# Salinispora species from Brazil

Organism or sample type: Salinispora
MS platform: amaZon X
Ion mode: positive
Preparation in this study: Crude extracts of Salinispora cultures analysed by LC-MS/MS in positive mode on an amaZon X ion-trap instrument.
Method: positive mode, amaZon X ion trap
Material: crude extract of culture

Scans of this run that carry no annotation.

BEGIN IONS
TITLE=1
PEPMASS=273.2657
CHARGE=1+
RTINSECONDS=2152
212.970 100
227.023 45
244.211 21
255.148 20
217.930 14
245.891 5
END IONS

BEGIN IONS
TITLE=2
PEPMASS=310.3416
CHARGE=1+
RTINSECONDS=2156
293.953 100
280.925 26
294.964 17
281.931 12
286.992 5
270.930 5
281.148 4
265.180 3
END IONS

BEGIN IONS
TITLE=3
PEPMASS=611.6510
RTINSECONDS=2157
593.332 100
551.336 66
575.381 48
558.429 37
476.301 32
272.211 27
458.132 26
576.252 25
485.099 25
413.223 24
327.182 24
510.156 23
543.689 23
576.454 22
594.167 22
601.713 21
552.228 21
602.787 21
405.141 21
516.836 20
500.837 20
277.118 20
END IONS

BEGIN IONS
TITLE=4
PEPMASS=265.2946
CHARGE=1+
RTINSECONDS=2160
247.273 100
205.117 60
218.117 24
228.081 3
END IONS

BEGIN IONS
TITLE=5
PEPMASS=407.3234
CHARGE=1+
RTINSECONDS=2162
389.249 100
267.104 40
344.165 32
360.175 29
301.168 27
215.059 25
371.175 25
257.064 24
271.058 22
216.107 21
274.148 21
362.274 17
361.056 15
339.086 14
380.117 13
345.180 13
260.086 12
333.211 12
300.180 12
247.139 12
316.179 12
265.071 11
END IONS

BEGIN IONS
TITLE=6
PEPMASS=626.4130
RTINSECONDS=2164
608.426 100
590.277 56
609.291 39
422.103 38
566.120 34
591.354 34
610.243 34
314.117 32
598.839 29
392.305 29
538.275 28
607.825 26
410.196 26
573.331 25
491.183 25
254.074 24
277.123 24
567.393 24
288.023 24
607.546 22
558.180 22
488.337 22
END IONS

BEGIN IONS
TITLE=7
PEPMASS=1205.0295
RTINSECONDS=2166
581.399 100
1056.807 85
756.305 60
1119.918 54
594.286 52
1168.683 48
573.179 39
1141.304 27
822.360 26
801.242 24
904.272 22
1006.349 22
1082.460 21
1166.679 20
1103.678 16
1132.334 15
1059.304 11
989.305 8
478.082 6
END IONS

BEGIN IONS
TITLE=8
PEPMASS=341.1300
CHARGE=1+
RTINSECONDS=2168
323.211 100
322.213 72
210.960 24
317.023 22
266.273 21
304.086 18
285.210 17
324.118 17
256.055 17
227.002 17
228.158 15
257.179 13
294.180 12
210.086 7
282.178 7
297.085 6
216.117 5
303.055 5
213.072 4
298.178 3
END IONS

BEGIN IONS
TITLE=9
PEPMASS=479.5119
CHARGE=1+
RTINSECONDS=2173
343.188 100
313.185 51
344.216 20
314.175 8
293.158 3
462.256 3
343.417 3
313.370 3
287.200 2
END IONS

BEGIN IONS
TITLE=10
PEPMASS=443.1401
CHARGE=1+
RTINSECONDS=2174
317.096 100
382.190 29
425.270 20
307.175 16
424.292 13
383.179 7
407.236 7
365.207 7
317.265 7
385.155 7
316.132 6
318.122 5
261.044 5
289.054 4
315.237 4
305.123 4
291.182 4
203.117 4
396.114 4
386.121 4
244.992 4
295.930 4
END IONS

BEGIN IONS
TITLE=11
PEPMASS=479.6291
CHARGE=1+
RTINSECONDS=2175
343.186 100
313.185 49
344.204 18
314.226 8
461.223 5
293.183 4
339.263 2
279.120 2
END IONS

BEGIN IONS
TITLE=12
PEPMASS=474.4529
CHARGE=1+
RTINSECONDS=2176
285.184 100
303.212 53
267.206 23
321.228 17
286.202 12
273.188 8
257.173 8
255.181 7
304.201 6
211.115 5
227.117 4
437.237 4
305.136 3
322.147 3
239.146 3
201.179 3
268.140 3
245.206 2
END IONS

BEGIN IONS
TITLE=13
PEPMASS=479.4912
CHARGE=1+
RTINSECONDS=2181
343.212 100
313.164 20
344.214 13
463.245 4
314.261 3
END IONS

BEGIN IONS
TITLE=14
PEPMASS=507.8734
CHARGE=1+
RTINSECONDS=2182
471.299 100
472.263 41
335.239 29
489.216 29
371.217 22
490.290 22
447.303 21
453.347 18
276.179 17
465.246 15
261.054 13
295.113 12
464.742 12
442.149 11
239.219 11
254.145 11
275.117 10
409.151 10
307.804 10
389.155 9
307.105 9
438.961 9
END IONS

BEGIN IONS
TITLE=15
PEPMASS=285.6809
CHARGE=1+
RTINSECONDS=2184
267.160 100
257.160 46
229.078 45
258.000 25
200.961 25
241.086 24
258.190 21
227.101 21
238.930 18
208.023 17
254.148 15
201.189 15
215.023 14
248.898 14
225.022 11
243.086 11
211.085 10
255.178 7
217.148 6
256.868 5
213.085 4
END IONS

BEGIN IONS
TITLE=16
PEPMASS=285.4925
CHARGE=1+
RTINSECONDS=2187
267.181 100
227.191 53
257.075 34
212.085 24
230.242 24
257.285 23
213.086 13
255.282 13
205.180 13
201.138 12
249.023 10
229.147 8
243.896 4
214.146 4
216.084 3
END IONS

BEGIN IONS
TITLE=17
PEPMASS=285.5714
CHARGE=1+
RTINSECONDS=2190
267.177 100
257.188 78
255.149 23
271.055 20
229.117 16
217.023 15
239.234 13
225.086 11
227.116 8
240.991 4
243.302 3
END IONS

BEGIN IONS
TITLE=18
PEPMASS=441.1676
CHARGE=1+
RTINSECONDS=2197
381.135 100
305.171 84
423.205 54
424.352 41
321.194 36
405.271 33
422.268 32
281.160 30
337.273 27
286.090 27
287.055 24
226.273 22
350.211 21
383.257 21
366.211 21
282.149 20
423.407 19
380.424 17
263.148 17
243.103 17
395.135 16
210.992 16
END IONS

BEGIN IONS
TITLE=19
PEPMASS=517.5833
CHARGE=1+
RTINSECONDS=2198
482.359 100
395.333 18
394.272 12
481.332 7
482.517 5
506.149 5
309.148 4
457.280 4
499.300 4
443.180 4
508.251 4
490.320 4
508.805 3
353.086 3
456.336 3
285.064 3
440.367 3
382.251 2
335.075 2
381.992 2
211.024 2
502.273 2
END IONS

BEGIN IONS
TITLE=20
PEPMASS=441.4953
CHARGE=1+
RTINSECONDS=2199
381.182 100
305.171 21
300.145 20
423.176 20
333.178 16
325.023 15
369.337 15
315.095 15
397.086 14
275.211 11
342.211 10
281.109 10
387.222 10
424.339 9
380.429 9
378.243 8
358.148 8
305.342 6
401.086 6
383.242 6
364.117 6
413.180 6
END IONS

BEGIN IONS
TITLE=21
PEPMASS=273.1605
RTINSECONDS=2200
256.367 100
239.930 40
END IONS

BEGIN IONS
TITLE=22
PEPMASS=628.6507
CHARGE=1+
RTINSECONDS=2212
568.382 100
569.364 29
568.547 11
END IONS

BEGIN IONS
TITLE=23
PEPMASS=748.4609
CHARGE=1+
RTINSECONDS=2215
688.290 100
689.266 22
656.258 11
688.459 9
716.262 7
616.255 4
657.220 4
518.160 3
717.199 3
670.338 3
628.240 3
638.310 2
558.194 2
476.079 2
434.116 2
584.176 2
END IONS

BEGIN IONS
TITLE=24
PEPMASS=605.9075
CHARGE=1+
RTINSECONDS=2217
528.392 100
396.318 89
588.350 53
546.278 42
339.282 17
456.283 14
569.354 12
417.211 11
388.273 9
397.242 9
428.328 8
567.274 8
587.199 8
444.283 7
588.505 7
368.217 7
297.169 7
537.743 7
463.280 7
573.214 6
305.024 6
504.248 5
END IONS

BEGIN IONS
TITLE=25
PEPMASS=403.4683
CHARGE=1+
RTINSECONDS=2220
385.288 100
353.230 88
335.235 76
371.231 44
386.249 32
367.187 22
265.142 17
327.168 17
345.284 16
283.165 16
317.248 14
359.180 14
275.086 12
385.394 12
211.117 12
344.274 11
365.293 10
353.352 10
311.242 10
357.018 10
213.086 10
251.148 9
END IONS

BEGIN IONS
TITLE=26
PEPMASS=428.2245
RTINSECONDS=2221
384.202 100
342.150 41
291.172 36
409.253 21
410.258 19
387.172 16
367.205 12
300.242 11
408.711 9
328.140 8
357.148 8
325.134 8
369.115 6
292.145 6
311.226 6
202.086 6
315.228 5
324.378 5
411.207 5
338.117 5
355.083 4
322.305 4
END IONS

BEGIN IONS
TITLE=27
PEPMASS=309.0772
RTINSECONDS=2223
290.151 100
291.210 46
253.211 29
201.116 21
END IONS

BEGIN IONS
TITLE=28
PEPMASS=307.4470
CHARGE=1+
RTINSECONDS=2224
289.300 100
271.148 69
280.211 53
297.117 48
265.148 46
247.086 43
263.148 42
209.148 19
244.173 6
END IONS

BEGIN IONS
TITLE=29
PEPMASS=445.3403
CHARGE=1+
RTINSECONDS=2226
343.184 100
317.095 85
352.190 64
427.294 63
262.951 54
409.193 44
428.165 37
360.076 34
291.179 33
273.103 32
309.177 26
316.055 26
333.117 26
399.174 25
376.117 22
404.242 20
217.023 20
415.148 18
363.136 18
287.042 18
318.086 17
290.242 17
END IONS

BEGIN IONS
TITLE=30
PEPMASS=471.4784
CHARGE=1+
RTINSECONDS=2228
415.170 100
357.174 36
313.167 30
335.212 20
416.178 12
327.171 8
295.144 6
301.265 4
358.164 4
319.140 4
383.183 4
314.139 3
336.170 2
463.277 2
299.094 2
415.387 2
306.211 2
328.085 2
END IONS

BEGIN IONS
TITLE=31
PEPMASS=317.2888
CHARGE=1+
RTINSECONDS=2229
201.150 100
261.148 51
263.179 39
285.116 25
233.145 14
281.080 5
END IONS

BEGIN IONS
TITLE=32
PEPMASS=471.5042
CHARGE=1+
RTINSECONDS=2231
415.181 100
357.154 42
313.164 27
335.247 13
416.174 8
358.182 8
327.120 6
319.191 5
328.106 5
314.268 4
301.142 4
283.176 3
383.150 3
295.138 3
271.109 3
453.240 2
357.282 2
END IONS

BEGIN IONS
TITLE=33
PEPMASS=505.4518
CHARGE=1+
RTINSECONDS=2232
369.155 100
339.168 47
239.088 39
251.149 32
313.164 27
295.111 24
461.235 19
297.144 18
357.181 18
370.124 16
487.319 15
361.134 9
323.224 8
417.225 8
240.091 7
224.959 6
469.280 5
369.328 5
467.222 5
390.804 4
268.157 4
358.167 4
END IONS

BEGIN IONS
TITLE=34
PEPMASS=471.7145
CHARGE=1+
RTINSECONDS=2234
415.168 100
313.153 42
357.190 41
339.140 30
416.162 11
335.149 7
301.181 7
283.152 6
358.146 5
319.186 5
327.153 4
383.124 4
251.115 4
336.190 4
453.349 3
417.178 3
454.204 3
225.272 3
289.160 2
358.306 2
314.205 2
255.119 2
END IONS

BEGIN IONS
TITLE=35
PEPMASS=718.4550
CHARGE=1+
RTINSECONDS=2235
658.277 100
659.266 24
546.173 18
660.273 15
488.151 13
600.281 11
626.229 10
489.128 8
460.143 6
572.203 6
555.240 5
417.132 5
547.132 5
640.252 5
658.491 4
601.304 4
503.203 4
584.236 3
587.278 3
556.251 3
418.039 3
416.161 3
END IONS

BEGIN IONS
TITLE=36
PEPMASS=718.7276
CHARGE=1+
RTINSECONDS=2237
658.273 100
659.271 27
488.127 19
626.227 18
546.195 17
660.248 14
600.249 6
572.230 6
475.190 6
460.118 5
547.156 5
489.163 4
416.171 4
587.270 4
700.275 4
627.329 4
504.201 4
517.150 3
503.096 3
584.285 3
573.261 2
597.227 2
END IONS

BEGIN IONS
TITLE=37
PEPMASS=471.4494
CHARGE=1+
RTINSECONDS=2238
339.168 100
415.188 21
313.145 19
357.176 15
251.155 13
340.167 11
335.223 7
301.226 5
327.155 4
314.209 3
416.177 3
399.219 3
283.229 3
411.284 2
END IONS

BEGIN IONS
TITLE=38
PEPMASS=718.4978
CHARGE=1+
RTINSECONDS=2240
658.235 100
546.174 32
659.251 26
488.109 18
626.235 13
660.212 11
600.194 10
460.166 8
587.249 7
658.419 6
489.095 6
555.247 5
514.217 5
446.143 5
661.247 4
547.218 4
442.145 4
627.249 3
647.231 3
573.266 3
640.257 3
516.205 3
END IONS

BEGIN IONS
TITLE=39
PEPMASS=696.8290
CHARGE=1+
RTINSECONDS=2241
664.301 100
586.240 37
665.249 27
394.128 25
587.257 14
646.287 13
604.227 11
568.271 10
605.200 7
270.044 6
647.292 6
558.152 4
298.110 3
283.018 2
678.507 2
559.212 2
433.211 2
END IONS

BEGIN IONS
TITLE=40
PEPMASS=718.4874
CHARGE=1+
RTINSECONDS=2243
658.270 100
659.271 32
660.254 24
546.141 23
488.147 15
626.229 12
600.215 9
460.188 9
572.258 8
584.232 6
547.243 5
658.472 5
661.329 4
546.343 4
686.237 4
582.336 3
446.064 3
581.346 3
700.320 3
538.273 3
503.121 3
489.112 3
END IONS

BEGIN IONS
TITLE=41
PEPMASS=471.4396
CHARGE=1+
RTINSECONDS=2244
339.168 100
313.148 24
340.148 14
251.088 9
335.199 8
399.122 3
357.188 3
412.242 3
415.151 3
416.153 2
411.231 2
END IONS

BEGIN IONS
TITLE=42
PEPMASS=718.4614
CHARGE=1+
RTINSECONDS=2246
658.265 100
659.244 22
546.178 18
488.090 15
581.405 14
626.234 11
660.202 10
600.214 10
658.432 6
572.273 6
632.263 5
418.125 5
580.439 5
640.245 4
460.167 4
446.121 4
630.266 4
417.116 3
700.315 3
584.251 3
588.292 3
601.309 3
END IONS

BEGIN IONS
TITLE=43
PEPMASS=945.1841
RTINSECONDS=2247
419.205 100
642.274 92
385.211 77
539.296 70
855.368 70
738.245 65
756.402 64
926.401 49
263.086 48
736.368 48
904.648 48
912.370 48
334.023 44
387.148 44
734.313 44
547.182 42
566.399 42
583.337 41
740.278 41
913.372 38
532.304 38
784.181 36
END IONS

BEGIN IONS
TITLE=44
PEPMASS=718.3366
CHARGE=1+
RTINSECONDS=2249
658.282 100
581.438 30
546.163 18
659.297 15
488.134 13
660.274 9
572.231 9
600.281 7
580.479 7
626.273 7
417.110 6
460.153 5
658.483 5
587.282 4
489.143 4
547.201 3
582.472 3
601.281 3
555.234 3
632.295 3
442.129 3
598.133 3
END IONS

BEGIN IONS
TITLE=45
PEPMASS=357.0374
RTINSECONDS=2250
245.055 100
339.208 49
320.117 11
243.127 9
227.180 9
286.085 9
228.086 9
296.076 8
302.117 8
219.105 7
311.198 7
242.211 6
338.190 6
247.085 6
265.179 4
283.117 4
272.087 4
297.147 3
269.147 3
268.115 3
202.085 3
END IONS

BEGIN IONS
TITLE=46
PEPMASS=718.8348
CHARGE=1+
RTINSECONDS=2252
658.262 100
659.270 36
488.133 19
546.217 18
660.251 15
626.226 11
582.436 9
600.276 9
460.089 8
573.260 7
475.189 6
661.237 6
587.266 5
627.255 5
547.214 5
417.142 4
581.462 4
632.217 4
658.514 4
489.098 4
580.417 3
476.143 3
END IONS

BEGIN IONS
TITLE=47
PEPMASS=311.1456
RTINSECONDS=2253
265.193 100
292.228 93
293.153 76
275.274 17
295.836 17
END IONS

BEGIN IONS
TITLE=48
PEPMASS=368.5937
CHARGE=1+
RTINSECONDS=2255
324.331 100
350.228 67
321.234 46
339.148 24
309.173 23
349.023 14
345.086 14
322.152 14
307.304 13
331.211 12
325.179 10
221.179 9
278.179 9
223.054 9
350.992 9
365.086 7
332.116 7
291.179 7
366.180 7
351.248 6
323.273 4
333.241 4
END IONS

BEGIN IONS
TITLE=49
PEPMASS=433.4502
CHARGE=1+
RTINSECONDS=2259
287.064 100
415.203 42
259.033 41
397.205 39
375.143 32
416.189 30
204.023 29
315.141 28
327.164 28
378.305 27
395.266 27
299.127 24
374.148 23
415.387 21
237.102 19
298.119 19
398.242 19
321.193 18
273.172 18
211.093 18
354.242 17
303.211 16
END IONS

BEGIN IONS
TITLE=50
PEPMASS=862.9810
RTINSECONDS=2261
844.384 100
747.200 63
726.350 56
603.302 50
572.477 45
401.268 42
845.413 42
827.204 42
804.240 41
465.232 40
807.244 39
686.460 37
608.407 37
803.335 37
432.120 36
595.262 35
845.774 35
696.337 35
423.055 34
844.636 33
355.086 32
675.560 31
END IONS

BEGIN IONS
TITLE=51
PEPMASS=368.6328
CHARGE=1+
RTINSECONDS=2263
352.367 100
338.086 49
233.085 49
345.148 40
333.304 34
270.241 16
256.117 16
END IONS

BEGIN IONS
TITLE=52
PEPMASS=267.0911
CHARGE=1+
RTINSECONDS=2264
238.138 100
210.929 52
223.085 41
210.022 18
208.053 7
END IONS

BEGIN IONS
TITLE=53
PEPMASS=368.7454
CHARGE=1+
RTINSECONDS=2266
282.930 100
201.148 50
324.150 43
351.274 39
326.055 37
202.992 28
327.210 17
333.240 7
233.111 7
END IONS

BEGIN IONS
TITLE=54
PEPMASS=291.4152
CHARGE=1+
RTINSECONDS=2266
235.126 100
273.205 42
217.148 35
275.154 9
236.169 7
219.188 5
214.930 4
233.239 2
END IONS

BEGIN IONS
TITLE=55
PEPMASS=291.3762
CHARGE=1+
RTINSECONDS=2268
235.172 100
217.115 30
273.158 16
221.168 15
275.192 12
274.117 5
236.054 5
219.122 4
203.022 2
END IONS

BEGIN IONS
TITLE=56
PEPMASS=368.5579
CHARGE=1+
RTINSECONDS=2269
302.024 100
203.086 51
217.081 50
307.210 49
242.273 48
319.273 31
281.147 27
324.305 24
333.148 20
255.053 14
233.147 12
END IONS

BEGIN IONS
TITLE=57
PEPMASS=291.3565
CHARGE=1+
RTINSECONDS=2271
235.153 100
217.131 48
273.157 40
218.133 12
236.131 11
233.068 9
275.201 8
235.268 8
END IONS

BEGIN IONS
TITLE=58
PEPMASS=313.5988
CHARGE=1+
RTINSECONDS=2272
295.148 100
241.053 21
END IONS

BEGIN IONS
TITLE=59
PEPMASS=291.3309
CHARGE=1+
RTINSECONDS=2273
235.123 100
273.195 36
275.195 21
217.166 13
233.180 9
257.274 3
END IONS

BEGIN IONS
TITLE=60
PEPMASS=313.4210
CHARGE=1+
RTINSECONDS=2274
295.031 100
295.220 10
END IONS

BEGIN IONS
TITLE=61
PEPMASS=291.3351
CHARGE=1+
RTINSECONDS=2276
235.112 100
217.085 35
273.146 32
274.117 11
219.211 3
233.086 3
221.104 2
END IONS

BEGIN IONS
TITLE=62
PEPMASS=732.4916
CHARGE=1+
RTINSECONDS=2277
700.273 100
701.292 26
673.331 25
640.271 17
646.253 16
672.290 14
586.260 14
641.287 9
674.246 6
460.128 5
430.095 4
488.159 4
700.466 4
647.240 3
587.250 3
420.180 3
293.062 2
401.044 2
502.220 2
516.176 2
END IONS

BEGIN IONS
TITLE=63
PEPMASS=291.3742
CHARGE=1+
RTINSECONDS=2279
235.179 100
273.238 83
217.117 80
257.238 25
222.210 21
273.333 18
275.055 15
219.051 15
275.282 13
274.196 8
232.990 6
202.959 3
END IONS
